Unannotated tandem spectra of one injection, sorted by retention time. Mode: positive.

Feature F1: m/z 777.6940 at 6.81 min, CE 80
M/Z INTENSITY
488.0677 10000
302.7162 9204
298.8355 9146
218.2086 8926
182.1416 8457

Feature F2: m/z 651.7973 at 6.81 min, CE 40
M/Z INTENSITY
422.1440 10000
431.0091 9937
301.3108 9932
93.0430 9751
97.0554 8433

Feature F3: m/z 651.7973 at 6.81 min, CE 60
M/Z INTENSITY
353.1490 10000
544.3118 9810
354.7988 9414
139.0841 9106
162.9471 8765
276.0460 8672

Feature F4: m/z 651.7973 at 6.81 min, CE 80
M/Z INTENSITY
378.7154 10000
405.0832 9155
249.1953 8276
302.7047 8027
54.9445 6665

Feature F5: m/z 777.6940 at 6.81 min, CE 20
M/Z INTENSITY
522.8996 10000
535.2607 9961
387.0943 9321
215.2674 8838
61.9434 8003

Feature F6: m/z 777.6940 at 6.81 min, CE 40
M/Z INTENSITY
589.3851 10000
740.6643 9512
656.6290 9331
259.8291 9253
156.8029 8555
204.9151 8105
149.8558 7954
152.9688 7607
213.0529 7236
56.0122 6870

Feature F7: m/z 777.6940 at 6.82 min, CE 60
M/Z INTENSITY
484.2041 10000
514.8180 9800
341.3919 8379
181.1412 7837
72.9112 7271

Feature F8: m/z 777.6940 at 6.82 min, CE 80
M/Z INTENSITY
259.8673 10000
177.3743 8154
250.6527 7290
115.0190 7139
133.9563 7095
64.5001 7017
59.6640 6821
73.6362 6348
65.6983 5859
55.8524 5762

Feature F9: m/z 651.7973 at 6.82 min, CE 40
M/Z INTENSITY
593.4471 10000
616.3412 9619
239.0203 9600
634.0125 8828
81.9079 8535
471.2752 8301
284.8729 7769
54.0453 6680
57.9580 6602

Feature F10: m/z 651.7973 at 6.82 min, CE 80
M/Z INTENSITY
91.6457 10000
99.2479 8047
145.3843 7583
159.0966 6411
108.0340 6372
61.7664 6367
59.5124 5962
53.6700 5322

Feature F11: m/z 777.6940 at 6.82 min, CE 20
M/Z INTENSITY
292.0232 10000
155.1844 9395
388.4791 8662
76.8953 7344

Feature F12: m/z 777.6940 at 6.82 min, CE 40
M/Z INTENSITY
510.1952 10000
581.4963 9346
581.9897 8965
233.2506 8936
325.7668 8740
520.5150 8730
59.0112 6870

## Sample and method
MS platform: Thermo Q Exactive Orbitrap
Dose: 2nM
Run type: standard
Material: 3,5,3',5'-L-tetraiodothyronine (T4)
Sample: chromatography: Reversed phase; Merck Supelco Ascentis Express C18 (150 x 2.1mm,2.7um); standard: 2nM 3,5,3’5’-L-tetraiodothyronine
Dataset: Spectral information for 3,5,3’-L-triiodothyronine (T3) and 3,5,3’5’-L-tetraiodothyronine (T4) from synthetic standards
